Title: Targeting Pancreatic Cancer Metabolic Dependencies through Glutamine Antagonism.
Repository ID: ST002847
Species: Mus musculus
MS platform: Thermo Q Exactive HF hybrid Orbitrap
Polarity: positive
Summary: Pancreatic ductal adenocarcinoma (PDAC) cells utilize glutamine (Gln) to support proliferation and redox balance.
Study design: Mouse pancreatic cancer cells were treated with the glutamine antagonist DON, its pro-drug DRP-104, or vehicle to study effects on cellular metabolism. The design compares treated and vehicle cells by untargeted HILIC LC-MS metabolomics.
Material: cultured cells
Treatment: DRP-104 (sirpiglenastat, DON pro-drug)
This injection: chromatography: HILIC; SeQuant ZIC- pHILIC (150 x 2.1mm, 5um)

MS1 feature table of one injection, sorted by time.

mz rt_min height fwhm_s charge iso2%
121.8372 27.42 3.2e4 18 - -
212.0341 27.49 6.6e4 49 - -
103.9557 27.60 8.8e4 37 - -
212.1502 27.60 7.0e4 15 - -
121.8385 27.72 3.4e4 15 - -
212.1509 27.74 7.8e4 21 - -
212.1489 27.81 5.7e4 7 - -
212.1487 27.92 4.6e4 7 - -
168.0687 27.97 8.3e4 173 - -
212.0380 28.01 6.7e4 11 - -
103.9557 28.11 8.5e4 33 - -
241.1541 28.13 3.7e4 211 - -
121.8364 28.34 3.2e4 28 - -
212.0404 28.36 6.6e4 18 - -
103.9556 28.45 7.8e4 8 - -
212.0341 28.45 5.8e4 48 - -
121.8394 28.52 3.2e4 11 - -
121.8367 28.56 3.8e4 23 - -
212.0384 28.72 7.4e4 9 1 -
121.8341 28.81 3.6e4 5 - -
103.9557 28.84 9.0e4 22 - -
121.8122 28.84 3.2e4 16 - -
212.0403 28.88 6.7e4 15 - -
212.1481 28.90 3.5e4 8 - -
212.1506 28.95 8.6e4 22 - -
103.9556 28.97 7.9e4 23 - -
212.0341 28.99 5.6e4 8 - -
121.8355 28.99 3.5e4 11 - -
212.0382 29.04 6.9e4 18 - -
212.1509 29.32 7.7e4 20 - -
121.8335 29.32 3.5e4 23 - -
212.0342 29.38 6.2e4 48 - -
121.8113 29.38 3.2e4 12 - -
121.8336 29.43 3.7e4 14 - -
212.0405 29.52 5.6e4 8 - -
121.8338 29.55 3.5e4 15 - -
212.0386 29.61 8.0e4 15 - -
121.8318 29.68 3.3e4 7 - -
212.1485 29.73 5.1e4 8 - -
252.0480 29.73 4.0e4 30 - -
212.0403 29.84 6.6e4 10 - -
252.0481 29.84 3.4e4 7 - -
212.1491 29.91 6.3e4 8 - -
